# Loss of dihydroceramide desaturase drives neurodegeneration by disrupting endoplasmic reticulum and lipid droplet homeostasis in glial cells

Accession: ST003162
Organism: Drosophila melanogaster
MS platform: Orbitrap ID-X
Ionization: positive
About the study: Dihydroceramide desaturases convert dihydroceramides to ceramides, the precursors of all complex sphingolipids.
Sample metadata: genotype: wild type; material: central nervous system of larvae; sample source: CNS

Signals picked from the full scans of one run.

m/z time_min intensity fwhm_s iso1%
863.513 14.47 2.2e5 7 51
976.481 14.47 2.2e5 7 47
843.658 14.47 1.8e5 6 45
794.509 14.47 1.4e5 5 37
857.674 14.47 1.2e5 7 70
932.517 14.47 1.2e5 7 48
840.506 14.47 1.2e5 6 43
566.478 14.47 7.2e4 6 46
970.465 14.47 6.4e4 6 -
1152.444 14.47 6.2e4 6 64
815.610 14.48 2.4e5 5 39
846.523 14.48 1.2e5 7 -
992.447 14.48 7.6e4 6 40
802.597 14.48 6.0e4 5 -
440.358 14.48 5.5e4 150 -
757.589 14.49 1.2e5 6 -
756.594 14.49 2.8e5 6 37
369.807 14.49 7.5e4 7 -
801.594 14.50 2.2e5 5 -
962.669 14.50 7.1e4 6 -
948.653 14.51 8.3e4 5 50
547.472 14.52 1.7e5 7 48
756.587 14.52 1.6e5 3 -
460.269 14.52 1.2e5 34 -
1444.037 14.52 1.1e5 6 91
775.596 14.52 1.0e5 5 -
899.497 14.52 9.3e4 6 54
1186.780 14.52 7.1e4 6 69
369.306 14.53 1.4e5 7 20
1059.494 14.53 1.3e5 6 44
530.348 14.53 1.2e5 34 40
906.516 14.53 1.2e5 5 -
1081.476 14.53 8.9e4 7 -
512.504 14.53 7.7e4 29 -
905.512 14.54 2.2e5 7 -
732.455 14.54 1.9e5 9 31
886.437 14.54 1.4e5 9 52
789.611 14.54 1.1e5 6 -
1289.944 14.54 9.9e4 6 78
864.455 14.54 9.2e4 8 -
1103.457 14.54 4.9e4 7 57
461.273 14.54 4.9e4 5 -
430.653 14.54 4.9e4 9 -
908.418 14.55 9.8e4 10 35
1082.479 14.55 5.1e4 6 -
712.479 14.56 6.5e4 7 -
930.400 14.56 6.5e4 8 -
645.476 14.56 1.7e5 8 104
470.420 14.58 7.7e4 16 36
636.520 14.58 7.1e4 5 49
608.489 14.59 9.3e4 6 37
594.845 14.59 5.6e4 6 -
264.899 14.59 4.8e4 6 -
504.445 14.60 1.8e5 5 37
253.239 14.60 7.8e4 16 -
546.491 14.60 3.0e5 4 30
462.845 14.60 5.7e4 5 -
576.450 14.61 4.2e5 2 -
560.507 14.61 2.1e5 5 39
726.507 14.61 5.9e4 5 -
719.541 14.61 1.8e5 7 22
481.369 14.61 5.9e4 3 -
484.384 14.62 8.0e4 106 -
540.447 14.62 6.0e4 11 -
576.492 14.63 1.4e5 2 -
718.538 14.63 3.9e5 8 -
531.431 14.63 2.8e5 2 -
571.371 14.63 6.9e4 2 -
989.785 14.64 5.9e4 3 -
576.491 14.66 4.1e5 3 -
638.367 14.66 2.8e5 6 -
571.361 14.66 1.8e5 9 -
1254.838 14.66 6.7e4 4 -
532.385 14.66 3.6e5 3 -
1226.806 14.66 3.4e5 5 105
1218.890 14.66 2.2e5 4 -
611.348 14.66 1.2e5 4 -
927.299 14.66 8.8e4 3 -
768.598 14.67 3.6e5 3 55
1101.766 14.67 3.3e5 5 40
1110.870 14.67 3.1e5 7 -
562.450 14.67 2.7e5 8 -
591.467 14.67 2.5e5 8 -
576.507 14.67 1.9e5 3 -
615.360 14.68 3.3e5 5 34
751.335 14.68 3.3e5 8 -
766.523 14.68 2.2e5 4 59
346.213 14.68 1.7e5 1 -
574.450 14.68 1.4e5 6 -
513.397 14.68 4.1e5 6 32
639.370 14.68 1.5e5 3 -
532.431 14.69 3.2e5 6 -
1338.909 14.69 1.5e5 3 -
1228.814 14.69 1.5e5 6 -
591.456 14.69 1.4e5 10 -
976.481 14.69 1.1e5 2 -
572.364 14.69 8.1e4 3 -
729.354 14.69 2.0e5 8 -
810.516 14.69 1.2e5 3 -
273.188 14.69 1.1e5 5 -
